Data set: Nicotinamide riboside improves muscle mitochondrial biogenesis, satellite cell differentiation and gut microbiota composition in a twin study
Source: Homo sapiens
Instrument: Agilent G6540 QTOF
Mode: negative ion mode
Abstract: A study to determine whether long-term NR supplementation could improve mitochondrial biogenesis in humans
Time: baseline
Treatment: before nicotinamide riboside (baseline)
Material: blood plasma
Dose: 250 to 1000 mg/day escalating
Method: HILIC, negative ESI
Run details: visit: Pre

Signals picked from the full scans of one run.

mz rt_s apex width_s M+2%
575.003 272 7.8e2 4 -
412.984 272 7.7e2 6 -
572.997 272 1.1e3 17 -
334.994 272 1.1e3 15 -
230.989 272 1.0e3 15 -
504.999 272 9.3e2 7 -
515.000 272 8.8e2 15 -
744.964 272 8.3e2 6 -
678.995 272 7.9e2 4 -
394.982 273 1.0e3 5 -
669.008 273 8.7e2 2 -
432.999 273 8.4e2 5 -
717.002 273 7.8e2 18 -
453.926 279 1.0e3 7 -
1336.762 279 9.5e2 11 -
589.901 279 8.2e2 12 -
1370.751 279 7.8e2 7 -
1098.806 280 8.7e2 10 -
1166.790 280 8.1e2 6 -
1302.765 280 7.8e2 10 -
894.845 281 9.4e2 11 -
1540.722 281 8.7e2 7 -
962.830 281 7.7e2 9 -
374.990 282 8.5e2 9 -
490.999 282 8.0e2 17 -
1234.777 282 7.9e2 9 -
826.855 282 1.0e3 11 -
894.839 282 9.4e2 8 -
350.989 283 9.5e2 4 -
318.986 283 9.0e2 5 -
440.997 285 8.8e2 9 -
376.988 285 1.1e3 9 -
423.000 285 8.4e2 18 -
697.000 286 9.0e2 17 -
424.986 286 9.4e2 7 -
432.994 286 8.7e2 20 -
458.986 287 1.0e3 4 -
426.990 287 9.1e2 13 -
567.006 287 9.0e2 9 -
464.997 288 9.0e2 26 -
404.997 288 8.9e2 10 -
625.001 288 8.4e2 10 -
394.983 288 1.0e3 12 -
418.989 288 8.4e2 12 -
418.997 289 1.0e3 20 -
356.995 289 1.0e3 6 -
502.993 289 8.9e2 15 -
472.999 289 8.8e2 10 -
555.000 289 7.8e2 12 -
440.991 290 7.8e2 4 -
482.993 290 9.3e2 12 -
557.001 291 9.2e2 7 -
544.983 291 8.8e2 5 -
314.990 291 8.2e2 35 -
594.990 291 8.1e2 21 -
396.991 291 9.0e2 21 -
596.999 291 8.4e2 18 -
552.998 292 8.1e2 9 -
564.999 292 8.1e2 14 -
701.001 292 7.9e2 12 -
582.998 293 8.1e2 18 -
529.004 293 8.1e2 4 -
456.994 293 7.9e2 18 -
280.983 294 9.5e2 7 -
318.987 294 9.8e2 5 -
734.998 294 7.9e2 20 -
230.986 295 8.4e2 4 -
370.993 295 8.1e2 18 -
235.008 296 1.2e3 5 -
302.996 296 1.0e3 6 -
757.000 296 7.9e2 21 -
256.990 296 9.7e2 9 -
523.004 296 9.7e2 7 -
446.999 296 9.3e2 6 -
414.995 296 9.2e2 12 -
341.004 296 8.0e2 8 -
514.991 297 1.2e3 8 -
705.002 297 1.0e3 9 -
606.997 297 8.3e2 20 -
548.999 297 8.0e2 15 -
324.984 297 1.2e3 6 -
259.000 297 1.0e3 10 -
226.996 298 8.2e2 7 -
455.004 299 9.3e2 8 -
426.987 300 1.0e3 10 -
354.998 300 8.1e2 7 -
797.010 300 8.0e2 6 -
324.993 301 1.1e3 6 -
307.002 301 1.1e3 9 -
368.996 301 1.1e3 11 -
344.985 301 1.0e3 27 -
444.989 301 9.1e2 11 -
336.992 301 9.1e2 11 -
398.996 301 8.7e2 4 -
316.949 301 8.1e2 30 -
424.994 301 8.0e2 5 -
320.998 301 9.3e2 4 -
467.001 301 9.1e2 19 -
508.993 301 8.8e2 12 -
433.000 301 8.1e2 7 -
681.007 301 8.1e2 9 83
340.999 301 7.9e2 4 -
332.994 301 7.8e2 5 -
374.990 302 1.2e3 14 -
453.000 302 1.0e3 12 -
554.999 302 1.0e3 10 -
458.991 302 9.4e2 61 -
346.998 302 9.1e2 7 -
489.000 302 9.1e2 6 -
500.998 302 8.7e2 14 -
673.000 302 8.7e2 6 -
599.002 302 8.3e2 8 -
479.003 302 7.7e2 8 -
438.996 302 9.1e2 20 -
280.983 302 8.5e2 13 -
717.002 302 8.3e2 13 -
613.009 302 8.2e2 9 -
515.003 302 8.1e2 10 -
647.001 302 7.7e2 17 -
356.996 303 1.2e3 4 -
488.986 303 8.2e2 6 -
512.998 303 8.1e2 19 -
505.003 303 8.1e2 15 -
368.990 304 9.6e2 6 -
485.003 304 8.9e2 5 -
502.996 304 8.0e2 11 -
338.996 304 7.9e2 10 -
300.994 304 9.3e2 35 -
522.997 304 9.1e2 28 -
572.994 304 8.8e2 31 -
416.999 304 8.2e2 12 -
373.011 305 8.3e2 5 -
611.001 305 7.8e2 3 -
428.996 306 8.4e2 25 -
350.994 307 1.2e3 25 -
487.005 307 9.1e2 12 -
168.990 307 8.9e2 11 -
566.999 307 8.7e2 26 -
414.998 307 8.3e2 18 -
534.996 307 7.9e2 13 -
262.992 307 7.8e2 6 -
552.995 308 8.8e2 21 -
873.008 308 8.7e2 20 -
509.000 308 8.0e2 4 -
434.993 308 9.4e2 19 -
600.999 308 8.5e2 26 -
622.990 308 8.0e2 12 -
268.987 309 1.1e3 30 -
436.991 309 1.0e3 9 -
102.957 309 8.6e2 7 -
696.996 309 8.5e2 12 -
356.992 310 9.2e2 4 -
480.999 310 8.8e2 4 -
471.001 310 8.2e2 10 -
452.999 310 9.8e2 7 -
406.996 310 9.6e2 20 -
622.999 310 8.3e2 16 -
318.990 311 1.1e3 5 -
484.999 311 9.4e2 11 -
482.996 311 8.8e2 18 -
602.996 311 8.8e2 31 -
476.993 311 8.7e2 13 -
341.000 311 8.5e2 5 -
672.998 311 8.0e2 22 -
428.998 311 7.7e2 7 -
540.994 312 9.0e2 6 -
615.004 312 8.5e2 18 -
612.996 312 8.3e2 27 -
669.009 312 7.9e2 4 -
536.997 313 1.2e3 14 -
320.998 313 9.9e2 12 -
384.991 313 9.4e2 19 -
339.001 313 8.9e2 10 -
492.998 313 8.2e2 9 -
420.994 313 8.0e2 12 -
576.997 313 7.7e2 17 -
520.999 313 1.0e3 31 -
450.992 313 9.4e2 10 -
312.991 313 9.3e2 25 -
436.998 313 7.7e2 7 -
250.995 314 1.1e3 35 -
300.991 314 1.0e3 6 -
504.993 314 9.8e2 2 -
640.999 314 8.3e2 15 -
676.998 314 8.2e2 37 -
707.003 314 8.0e2 9 -
402.997 315 1.1e3 17 -
370.996 315 9.7e2 31 -
341.000 315 9.4e2 4 -
362.993 315 8.8e2 4 -
464.999 315 8.6e2 10 -
360.996 315 8.2e2 5 -
352.986 315 7.9e2 6 -
432.996 315 1.2e3 9 -
316.042 315 1.1e3 2 -
418.996 315 1.0e3 17 -
248.054 315 1.0e3 3 -
372.996 315 1.0e3 12 -
354.990 315 9.8e2 16 -
286.992 315 9.5e2 11 -
474.998 315 9.2e2 8 -
590.993 315 8.7e2 7 -
502.996 315 8.5e2 19 -
224.998 315 8.2e2 9 -
609.001 315 7.9e2 9 -
563.000 315 7.8e2 7 -
394.987 316 1.1e3 17 -
456.994 316 1.1e3 20 -
262.994 316 1.0e3 7 -
442.990 316 9.2e2 7 -
524.999 316 9.0e2 4 -
705.001 316 7.9e2 24 -
288.994 316 7.9e2 12 -
342.986 316 1.1e3 12 -
565.005 316 8.7e2 4 -
346.994 316 8.6e2 19 -
386.997 316 8.2e2 9 -
240.996 316 8.0e2 6 -
734.994 316 7.9e2 5 -
368.994 317 1.0e3 38 -
322.993 317 1.0e3 11 -
486.997 317 9.2e2 28 -
463.000 317 9.0e2 27 -
480.995 317 9.0e2 21 -
302.991 317 8.5e2 17 -
600.994 317 8.4e2 9 -
380.987 317 8.0e2 7 -
398.993 317 7.9e2 12 -
582.998 317 7.9e2 13 -
554.998 317 7.9e2 10 -
101.024 318 1.2e3 15 -
130.992 318 1.1e3 14 -
416.996 318 9.3e2 29 -
670.996 318 8.1e2 16 -
478.995 318 8.0e2 6 -
468.995 318 1.2e3 46 -
470.995 318 1.1e3 23 -
400.995 318 1.0e3 23 -
533.000 318 9.4e2 8 -
574.999 318 8.8e2 10 -
694.996 318 8.4e2 28 -
685.002 318 8.0e2 8 -
538.997 318 7.8e2 20 -
467.002 319 1.0e3 8 -
505.005 319 9.8e2 4 -
414.998 319 8.2e2 18 -
254.990 319 8.1e2 17 -
296.997 319 8.7e2 35 -
547.001 319 8.4e2 21 -
647.000 319 7.9e2 12 -
576.994 319 7.7e2 4 -
473.000 320 1.1e3 17 -
488.992 320 8.3e2 14 -
176.998 320 8.2e2 17 -
352.991 320 8.1e2 7 -
689.001 320 8.0e2 32 -
272.995 320 7.8e2 14 -
304.988 321 1.2e3 9 -
168.990 321 1.1e3 13 -
300.994 321 1.0e3 25 -
274.995 321 9.9e2 21 -
548.999 321 9.0e2 9 -
428.998 321 8.8e2 15 -
680.995 321 8.6e2 12 -
433.001 321 8.3e2 4 -
584.997 321 8.3e2 19 -
655.006 321 7.9e2 6 -
610.997 321 7.9e2 7 -
661.002 321 7.8e2 30 -
266.989 321 1.2e3 4 -
341.002 321 1.1e3 20 -
333.000 321 9.9e2 15 -
520.998 321 9.2e2 4 -
580.998 321 8.7e2 14 -
343.047 321 8.7e2 13 -
652.999 321 7.8e2 24 -
259.001 322 1.2e3 14 -
324.992 322 1.1e3 23 -
555.006 322 9.6e2 3 -
240.991 322 9.3e2 5 -
360.996 322 9.0e2 8 -
295.054 322 8.2e2 15 -
452.996 322 8.0e2 10 -
71.014 323 1.1e3 14 -
1033.990 323 1.1e3 29 -
423.001 323 1.2e3 11 -
382.997 323 1.1e3 24 -
518.996 323 9.7e2 30 -
292.988 323 9.1e2 10 -
530.998 323 9.1e2 24 -
605.007 323 8.9e2 7 -
717.001 323 8.1e2 12 -
803.006 323 7.7e2 31 -
258.999 324 1.2e3 7 -
118.993 324 1.2e3 9 -
59.014 324 1.1e3 13 -
500.996 324 1.0e3 15 -
307.000 324 9.6e2 33 -
262.993 324 9.1e2 11 -
434.996 324 8.8e2 4 -
380.997 324 8.2e2 10 -
608.993 324 8.2e2 8 -
597.001 324 8.1e2 10 -
540.994 324 9.9e2 38 -
438.998 324 9.4e2 28 -
406.994 324 9.1e2 15 -
663.001 324 9.0e2 8 -
484.992 324 8.7e2 4 -
474.993 324 8.0e2 7 -
490.996 325 1.1e3 45 -
472.999 325 1.1e3 15 -
617.001 325 9.2e2 12 -
522.995 325 9.2e2 9 -
601.004 325 8.7e2 9 -
212.994 325 8.3e2 7 -
585.005 325 8.1e2 8 -
563.005 325 7.8e2 4 -
408.993 326 1.2e3 51 -
180.989 326 1.2e3 6 -
444.992 326 9.8e2 9 -
386.992 326 9.8e2 9 -
180.973 326 9.2e2 6 -
554.996 326 9.0e2 4 -
632.998 326 8.9e2 28 -
544.982 326 8.9e2 5 -
582.994 326 8.7e2 13 -
556.998 326 8.2e2 13 -
558.994 326 7.9e2 33 -
499.005 326 7.8e2 4 -
634.998 326 7.7e2 18 -
394.986 326 1.1e3 8 -
336.993 326 1.1e3 9 -
94.995 326 9.6e2 20 -
242.052 326 9.1e2 11 -
527.001 326 8.6e2 12 -
523.000 326 8.1e2 14 -
644.991 326 8.0e2 7 -
418.993 326 7.8e2 2 -
131.035 327 1.1e3 11 -
292.986 327 9.2e2 9 -
378.997 327 8.1e2 17 -
320.999 327 8.6e2 20 -
737.008 328 8.8e2 8 -
356.994 328 8.6e2 10 -
382.996 328 8.0e2 21 -
338.989 329 1.1e3 5 -
388.994 329 9.1e2 8 -
334.995 329 8.4e2 10 -
191.994 330 9.0e2 3 -
483.001 330 8.7e2 7 -
569.006 330 8.0e2 9 -
466.996 331 7.7e2 11 -
602.993 332 7.9e2 5 -
400.996 332 1.0e3 12 -
502.996 332 9.5e2 4 -
366.995 332 9.0e2 9 -
350.991 333 9.3e2 21 -
397.000 334 8.1e2 5 -
528.998 335 7.9e2 11 -
324.994 336 1.1e3 11 -
314.991 337 8.4e2 14 -
342.986 337 8.1e2 20 -
520.909 338 1.1e3 3 -
316.948 338 1.1e3 5 -
452.923 338 1.0e3 2 -
396.991 339 1.0e3 28 -
513.000 340 9.7e2 7 -
522.992 340 8.0e2 9 -
727.009 340 7.8e2 6 -
456.993 340 8.2e2 10 -
765.004 341 9.9e2 4 -
472.994 341 8.9e2 7 -
526.998 341 7.8e2 9 -
440.998 341 9.9e2 6 -
602.994 341 8.6e2 14 -
499.001 343 8.0e2 15 -
506.994 343 7.9e2 28 -
390.998 343 9.4e2 9 -
554.999 343 9.3e2 15 -
416.991 343 8.3e2 14 -
498.993 343 7.9e2 7 -
521.004 343 7.7e2 13 -
420.994 344 9.3e2 13 -
634.998 344 9.0e2 17 -
400.999 345 8.7e2 12 -
428.999 345 9.3e2 22 -
715.009 345 8.8e2 2 -
434.990 345 8.2e2 9 -
563.003 346 9.3e2 13 -
406.995 346 8.4e2 7 -
501.000 346 8.0e2 8 -
394.985 346 7.9e2 9 -
376.990 346 9.5e2 12 -
438.998 346 9.2e2 6 -
491.000 346 7.8e2 6 -
378.998 347 1.1e3 13 -
440.991 347 8.8e2 4 -
256.986 347 8.5e2 7 -
324.992 347 8.3e2 10 -
400.990 347 7.9e2 7 -
